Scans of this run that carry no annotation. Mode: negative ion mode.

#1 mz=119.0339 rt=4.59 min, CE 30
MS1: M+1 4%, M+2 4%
58.118: 75, 61.987: 120, 63.576: 70, 65.152: 73, 71.599: 72, 79.956: 999, 97.350: 76, 104.906: 77

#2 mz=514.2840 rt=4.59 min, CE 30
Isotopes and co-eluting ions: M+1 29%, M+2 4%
514.284: 999

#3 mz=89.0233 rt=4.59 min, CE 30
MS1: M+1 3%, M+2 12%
60.992: 11, 62.002: 17, 71.013: 21, 74.974: 8, 87.008: 19, 89.023: 999

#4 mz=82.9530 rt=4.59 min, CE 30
55.018: 6, 66.958: 37, 82.953: 999

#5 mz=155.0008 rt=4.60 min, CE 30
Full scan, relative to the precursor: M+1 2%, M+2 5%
59.013: 999

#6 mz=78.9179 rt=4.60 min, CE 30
78.872: 11, 78.918: 999, 78.965: 6

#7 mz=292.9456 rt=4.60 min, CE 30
232.924: 148, 274.881: 999

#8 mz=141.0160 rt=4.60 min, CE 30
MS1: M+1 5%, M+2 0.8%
59.013: 999, 112.987: 62, 141.020: 300

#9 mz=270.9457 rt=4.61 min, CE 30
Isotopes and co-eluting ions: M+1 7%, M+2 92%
78.918: 999

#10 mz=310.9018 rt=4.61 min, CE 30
274.881: 999, 292.891: 559

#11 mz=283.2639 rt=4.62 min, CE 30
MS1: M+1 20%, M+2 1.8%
283.111: 16, 283.264: 999

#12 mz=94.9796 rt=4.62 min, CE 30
76.969: 714, 79.956: 202, 94.980: 999

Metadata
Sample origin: Mus musculus
Acquired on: Thermo Q Exactive HF-X Orbitrap
Sample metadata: method: HILIC negative mode; treatment: fed (control); material: Liver; extract: acetonitrile/methanol/water 4/4/2; genotype: wild type
Dataset: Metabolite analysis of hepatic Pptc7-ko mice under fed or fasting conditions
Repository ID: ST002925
